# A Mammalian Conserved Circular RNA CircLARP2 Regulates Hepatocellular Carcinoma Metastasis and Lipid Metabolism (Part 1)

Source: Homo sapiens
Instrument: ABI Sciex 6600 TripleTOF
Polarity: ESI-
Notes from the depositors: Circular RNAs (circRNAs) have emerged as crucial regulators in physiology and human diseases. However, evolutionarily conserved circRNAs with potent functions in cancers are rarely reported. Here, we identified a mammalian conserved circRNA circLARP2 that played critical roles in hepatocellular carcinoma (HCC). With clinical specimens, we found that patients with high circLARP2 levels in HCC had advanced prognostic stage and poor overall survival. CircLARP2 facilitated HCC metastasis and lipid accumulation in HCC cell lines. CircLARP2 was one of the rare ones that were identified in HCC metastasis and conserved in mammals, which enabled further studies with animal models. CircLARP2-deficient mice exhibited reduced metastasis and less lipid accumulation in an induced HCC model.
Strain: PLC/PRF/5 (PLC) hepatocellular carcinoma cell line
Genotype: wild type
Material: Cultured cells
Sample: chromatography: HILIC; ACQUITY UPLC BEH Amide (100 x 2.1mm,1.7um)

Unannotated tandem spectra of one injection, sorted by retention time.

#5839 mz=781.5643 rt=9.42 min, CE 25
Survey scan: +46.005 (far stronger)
strong (>30%): 254.221 256.232 721.542 255.225 301.953
medium (5-30%): 257.239 253.217 501.225 162.010 105.126

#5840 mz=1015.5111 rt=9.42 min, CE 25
strong (>30%): 417.015 398.999 937.485 483.945 388.101
medium (5-30%): 120.138 93.936

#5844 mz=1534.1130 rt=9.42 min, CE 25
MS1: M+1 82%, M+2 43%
strong (>30%): 253.218 742.543 716.527 281.250
medium (5-30%): 255.234
weak (<5%): 506.329 480.312 168.043 478.297 802.567 776.546 227.203 224.070 301.948

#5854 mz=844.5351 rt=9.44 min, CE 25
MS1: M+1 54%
strong (>30%): 112.985
weak (<5%): 392.890 640.575 735.777 118.917 315.751

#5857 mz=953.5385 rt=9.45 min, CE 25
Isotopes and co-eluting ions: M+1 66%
strong (>30%): 885.554
medium (5-30%): 283.266 241.013 303.234 419.256 581.312 477.317 898.299

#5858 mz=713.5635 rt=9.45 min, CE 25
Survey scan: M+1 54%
strong (>30%): 713.564 168.043
medium (5-30%): 78.958 277.219
weak (<5%): 278.222 251.203 252.205 255.235 281.250 256.237 505.739 321.906 180.911 282.253 253.218 114.906 86.029

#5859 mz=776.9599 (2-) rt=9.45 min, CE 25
strong (>30%): 253.218 716.527 255.234
medium (5-30%): 717.530 254.222 281.250 480.312
weak (<5%): 256.237 227.202 168.043 224.070 481.315

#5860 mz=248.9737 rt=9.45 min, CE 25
strong (>30%): 248.974
weak (<5%): 89.037 160.986 137.006

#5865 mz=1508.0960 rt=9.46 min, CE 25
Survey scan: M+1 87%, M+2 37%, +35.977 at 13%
strong (>30%): 253.218 716.527 255.234
medium (5-30%): 281.250 480.312
weak (<5%): 776.552 227.202 168.043 224.070 717.525 462.301 254.222 478.297

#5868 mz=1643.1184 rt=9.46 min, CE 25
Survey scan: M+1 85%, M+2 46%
strong (>30%): 885.554
medium (5-30%): 241.013 283.266 303.235 419.259 911.571 861.554 581.313 223.002 152.996 78.958
weak (<5%): 297.041 599.326 124.900 886.559 213.205 162.736 79.498 76.041 75.868 87.995

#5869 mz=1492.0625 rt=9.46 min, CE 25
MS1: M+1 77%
strong (>30%): 673.484 255.234 760.516 391.227 152.996 281.250
medium (5-30%): 409.238 78.958 419.261 417.244 301.945 283.268 253.218 507.863 1293.924 1472.114 735.613
weak (<5%): 354.912 137.912

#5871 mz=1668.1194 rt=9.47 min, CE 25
strong (>30%): 886.552 885.553 301.902 283.265
medium (5-30%): 241.012 812.558 303.235 710.145 251.611 490.264 752.558 77.129

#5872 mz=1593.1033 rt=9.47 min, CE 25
strong (>30%): 861.555
medium (5-30%): 281.250 241.014 301.954 283.266 152.996 170.129 419.260 805.211 255.235 1124.233 1424.799 319.257 907.259 137.307 112.538 101.109 116.412

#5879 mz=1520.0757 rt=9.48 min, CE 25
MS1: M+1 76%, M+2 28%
strong (>30%): 327.234 255.234 762.512 283.244
medium (5-30%): 281.250 788.527 452.281 78.958 140.012 229.197 152.996 761.525 673.486 674.492
weak (<5%): 391.228 196.039 478.298 256.238 760.515 675.492 434.269 417.247

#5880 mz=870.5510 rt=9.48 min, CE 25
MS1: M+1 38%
strong (>30%): 112.985
weak (<5%): 749.604 281.252 588.669 342.178 550.789 89.023 75.884

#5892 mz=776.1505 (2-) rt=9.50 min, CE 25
strong (>30%): 253.218 716.527 255.234
medium (5-30%): 480.312
weak (<5%): 281.249 227.203 478.299 168.044

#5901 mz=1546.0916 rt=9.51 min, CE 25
strong (>30%): 327.234 281.250 788.526 283.244
medium (5-30%): 478.299 140.012 229.197 78.958 196.039
weak (<5%): 301.221 249.189 460.286 524.281 675.654 162.401 246.960 328.239 128.703 269.090 263.662

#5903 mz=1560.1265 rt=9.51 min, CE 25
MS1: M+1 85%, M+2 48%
strong (>30%): 742.543 253.218 281.250
weak (<5%): 478.298 506.327 802.568 743.545 168.043 254.221 301.949 303.235 255.233 282.253 224.070 78.958

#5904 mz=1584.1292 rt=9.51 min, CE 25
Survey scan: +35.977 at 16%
strong (>30%): 253.218 303.234 255.234 281.250 742.543 792.560 716.523 766.544
medium (5-30%): 329.249 480.312
weak (<5%): 255.262 259.246 506.326 168.042 225.411 459.566 142.533 590.024 552.573

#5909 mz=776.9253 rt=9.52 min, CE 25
strong (>30%): 253.218 255.234
medium (5-30%): 716.527 254.222 717.530
weak (<5%): 480.313 256.237 281.249 168.043 227.202 224.070 462.304

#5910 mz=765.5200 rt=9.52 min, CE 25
strong (>30%): 705.531 241.218 255.234 256.237 227.203 270.253 328.238 242.221 269.250 329.240 303.232 765.527
medium (5-30%): 257.239 327.234 228.205 304.238 305.249 306.253 279.237 284.249 300.285 140.011

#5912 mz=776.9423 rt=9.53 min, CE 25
strong (>30%): 253.218 255.234
medium (5-30%): 716.527 717.530 254.221
weak (<5%): 256.237 480.311 168.043 281.250 224.070 227.202 462.301

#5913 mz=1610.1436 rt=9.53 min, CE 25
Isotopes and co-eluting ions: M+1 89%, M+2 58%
strong (>30%): 281.250 792.558 253.218 742.542 303.234 329.250
medium (5-30%): 255.233 259.245 301.896 480.312 168.043
weak (<5%): 506.328 488.310 818.564 219.474 167.881 224.070 188.172 1425.769 230.687 162.946 160.902

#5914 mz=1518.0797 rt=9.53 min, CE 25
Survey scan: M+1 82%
strong (>30%): 673.484 255.234 760.520 391.227 281.249 152.995
medium (5-30%): 283.266 78.958 417.245 419.259 699.501 409.241 786.542 435.256 253.218 437.270
weak (<5%): 1024.153 146.680 1381.425 211.877 871.814 106.049

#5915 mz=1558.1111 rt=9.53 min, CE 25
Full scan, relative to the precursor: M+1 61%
strong (>30%): 303.234 253.218 255.235 716.525 766.532
medium (5-30%): 96.444 281.247 364.992 425.533 75.230 280.192 75.449 77.842 188.056 82.890 164.254 88.770

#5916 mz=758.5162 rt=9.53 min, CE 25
strong (>30%): 251.202 327.234
medium (5-30%): 698.515 283.244 448.285 758.514 464.317 229.196
weak (<5%): 251.173 430.273 446.303 736.333 196.038 434.288 184.091

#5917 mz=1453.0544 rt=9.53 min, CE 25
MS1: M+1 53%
strong (>30%): 301.218 721.504 720.499
medium (5-30%): 302.222 257.228 436.287 203.181 258.232
weak (<5%): 428.084 301.949 146.913 275.063 118.842

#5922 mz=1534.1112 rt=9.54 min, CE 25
strong (>30%): 253.218 742.543 716.527 281.250
medium (5-30%): 255.234
weak (<5%): 480.313 478.299 168.043 776.547 506.325 802.563 279.233 227.201 224.070 460.291

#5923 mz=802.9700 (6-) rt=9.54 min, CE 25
strong (>30%): 742.543 743.546 281.250 253.218
weak (<5%): 282.253 254.221 478.295 506.328 279.233

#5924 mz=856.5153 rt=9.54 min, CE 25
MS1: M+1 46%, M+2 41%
strong (>30%): 327.234 281.249 788.526 283.244
medium (5-30%): 796.578 478.295 304.239 305.238 282.249 653.106 566.607 377.055 133.051
weak (<5%): 114.977

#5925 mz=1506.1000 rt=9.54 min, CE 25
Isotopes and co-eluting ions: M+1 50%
strong (>30%): 281.250 747.523 748.525 255.234
medium (5-30%): 282.253 688.549 253.219 687.540 742.548 152.996 197.060 451.079 580.136 681.375 250.541 96.577 95.728

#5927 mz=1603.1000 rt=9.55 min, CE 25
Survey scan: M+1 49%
strong (>30%): 112.985
medium (5-30%): 301.954 973.879 419.864 1182.438 623.190 253.219 752.789 318.454 225.426 89.011 383.768 323.935

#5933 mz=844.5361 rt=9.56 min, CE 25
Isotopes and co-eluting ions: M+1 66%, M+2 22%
strong (>30%): 112.985
weak (<5%): 471.492 240.919 421.017 201.090 137.887

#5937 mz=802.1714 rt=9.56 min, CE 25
strong (>30%): 281.250 253.218 742.543
medium (5-30%): 279.234 255.234
weak (<5%): 478.298 168.043 506.328 488.319 460.290 253.194 224.070

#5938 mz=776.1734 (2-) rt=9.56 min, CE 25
strong (>30%): 253.218 716.527 255.234
medium (5-30%): 480.313
weak (<5%): 281.251 168.043 462.299 478.298 224.069 227.203

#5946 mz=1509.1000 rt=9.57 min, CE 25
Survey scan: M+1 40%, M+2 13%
strong (>30%): 253.218 716.527 717.528 255.234
medium (5-30%): 254.222 256.238 480.311 281.250 327.235
weak (<5%): 301.218 717.659 690.569 691.578 419.865 777.536 226.588 481.318 788.517 937.156 725.824 776.543 168.042

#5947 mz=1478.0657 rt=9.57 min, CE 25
strong (>30%): 301.219 720.501
medium (5-30%): 257.228 436.286 746.521 301.907
weak (<5%): 281.249 248.083 140.011 296.342 418.276

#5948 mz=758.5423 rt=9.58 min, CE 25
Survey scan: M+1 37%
strong (>30%): 251.203
medium (5-30%): 698.517 327.234 283.246 464.319 448.285
weak (<5%): 253.217 281.249 446.307 270.232 255.232 229.196 536.969

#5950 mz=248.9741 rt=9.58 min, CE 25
strong (>30%): 248.974
weak (<5%): 217.866 116.080

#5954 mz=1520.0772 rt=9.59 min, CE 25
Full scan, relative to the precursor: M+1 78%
strong (>30%): 327.234 281.250 788.527 283.243
medium (5-30%): 255.233 152.996 478.296 78.958 762.515 229.197 674.490 281.282 282.252 140.011 673.472 761.524 196.038
weak (<5%): 720.504 789.532 417.241 256.239 787.537

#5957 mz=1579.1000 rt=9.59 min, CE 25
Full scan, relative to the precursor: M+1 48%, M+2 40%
strong (>30%): 281.249 327.234 788.525 789.533 283.245 328.239
medium (5-30%): 282.253 478.294 301.954 140.012 284.248 264.854 85.366 173.008 586.777 130.495 93.016

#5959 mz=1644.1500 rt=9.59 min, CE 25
strong (>30%): 303.237 886.569 283.268 749.520 273.661 241.014 521.784 1606.531 83.465 97.078 359.354 118.100 83.165 90.795

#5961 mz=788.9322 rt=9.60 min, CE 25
strong (>30%): 281.250 327.234 283.244
medium (5-30%): 328.238 478.297 282.253 140.011 196.038 284.248 229.198
weak (<5%): 78.958 177.165 460.286 479.303 152.995 107.086 191.181 426.808 135.995

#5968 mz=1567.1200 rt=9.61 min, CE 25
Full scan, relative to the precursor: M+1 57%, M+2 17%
strong (>30%): 253.218 327.234 774.548 775.552 716.528 255.235 717.530
medium (5-30%): 283.244 254.222 328.239 464.314 78.958 256.235 419.262 480.313 287.479 835.557 343.007 266.541 321.377 465.323 149.331

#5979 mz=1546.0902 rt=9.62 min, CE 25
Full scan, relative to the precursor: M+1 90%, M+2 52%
strong (>30%): 327.235 281.250 788.530 283.244
medium (5-30%): 478.298 700.499 78.958 282.255 229.197 152.995 347.528 140.012 1188.611 245.177
weak (<5%): 385.769 140.080 151.577 177.731

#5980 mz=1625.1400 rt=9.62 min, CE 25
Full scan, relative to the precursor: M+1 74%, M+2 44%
strong (>30%): 327.234 775.553 774.548 464.318 283.243 328.239
medium (5-30%): 584.430 146.673 1503.285 298.846 76.561 101.384

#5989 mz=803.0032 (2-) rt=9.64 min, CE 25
strong (>30%): 279.234 742.543 281.250 255.234 253.218 743.547
medium (5-30%): 280.237 480.312
weak (<5%): 282.253 256.238 254.220 478.296 168.043 224.070 506.326 462.305

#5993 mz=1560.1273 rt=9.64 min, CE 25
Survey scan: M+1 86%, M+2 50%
strong (>30%): 742.543 279.234 281.250 255.234 253.218
medium (5-30%): 480.311
weak (<5%): 743.550 802.558 168.043 224.069 478.297 280.237 506.331 716.526 301.899 255.203 78.958 800.560

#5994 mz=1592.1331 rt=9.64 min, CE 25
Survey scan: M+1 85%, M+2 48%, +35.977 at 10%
strong (>30%): 774.548 742.542 327.234 279.234 253.218 283.242 281.251 255.234
medium (5-30%): 464.317 775.550 887.569 800.562 327.277 446.309 301.962 716.535 229.198 78.958
weak (<5%): 480.310 834.549 419.260 1355.461

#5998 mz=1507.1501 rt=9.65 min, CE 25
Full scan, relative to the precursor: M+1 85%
strong (>30%): 689.564
medium (5-30%): 168.043 742.544 279.234
weak (<5%): 281.250 255.234 78.958 690.564 253.218 301.950 749.582

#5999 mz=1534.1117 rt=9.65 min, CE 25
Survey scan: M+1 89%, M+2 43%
strong (>30%): 253.218 716.527 742.542 279.234 255.234
medium (5-30%): 281.250 774.546 689.563 690.571 480.313 327.234 168.042
weak (<5%): 698.563 776.549 464.322 511.021 227.203 78.958 1268.288 126.549 102.732 102.891

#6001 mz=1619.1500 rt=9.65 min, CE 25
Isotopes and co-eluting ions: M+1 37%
strong (>30%): 279.233 327.234 801.571 800.567 281.251 861.554 742.542 743.543 253.219
medium (5-30%): 283.245 328.238 255.233 774.544 280.237 775.552 887.573 977.884 490.333 769.568 135.807 1548.704 484.123

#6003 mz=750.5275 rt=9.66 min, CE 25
strong (>30%): 690.567
medium (5-30%): 168.043 78.958 689.564
weak (<5%): 255.235 169.047 227.202

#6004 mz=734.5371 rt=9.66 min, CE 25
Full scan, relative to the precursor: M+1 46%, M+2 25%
strong (>30%): 255.234 674.521 227.202
medium (5-30%): 301.904 329.251 241.218 78.958 538.973 647.467 446.003 75.997

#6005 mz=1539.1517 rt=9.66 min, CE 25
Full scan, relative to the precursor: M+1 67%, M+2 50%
strong (>30%): 689.563
medium (5-30%): 168.043 327.236 774.553 78.958 1419.587
weak (<5%): 1196.829 1185.855 653.404 690.566 137.184 301.871 747.161 75.672 94.422 84.343

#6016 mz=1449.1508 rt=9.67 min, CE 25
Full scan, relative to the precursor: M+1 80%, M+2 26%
strong (>30%): 689.566
medium (5-30%): 253.220 254.221 168.044 255.234
weak (<5%): 78.958 281.252 256.238 301.874

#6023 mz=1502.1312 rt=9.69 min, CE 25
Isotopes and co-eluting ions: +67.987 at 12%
strong (>30%): 742.543 279.234 698.560 255.234
medium (5-30%): 253.218 281.250 536.507 89.024
weak (<5%): 101.024 743.548 1250.631 119.034 1031.902 480.303 116.318 146.669 79.555

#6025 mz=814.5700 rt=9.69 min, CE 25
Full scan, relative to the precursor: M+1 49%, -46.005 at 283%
strong (>30%): 291.234 754.543 255.234
medium (5-30%): 305.250 307.266 327.235 301.218 241.218 281.250 112.985
weak (<5%): 746.518 279.234 480.312 283.247 811.775 265.219 277.218 293.255 499.411

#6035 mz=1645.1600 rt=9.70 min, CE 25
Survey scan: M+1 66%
strong (>30%): 861.556 279.235 281.250 887.568 800.567 327.234 801.571 768.561
medium (5-30%): 769.557 241.012 1459.144 846.243 389.123 82.178 423.502 358.385 126.531 1203.136 133.733 337.004 79.793 134.055

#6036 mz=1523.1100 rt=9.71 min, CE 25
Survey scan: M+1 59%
strong (>30%): 303.234 255.234 304.238
medium (5-30%): 738.507 253.218 279.236 241.219 1507.304 212.871 279.601 92.628 117.288 111.001 637.265 144.416 124.381 85.412
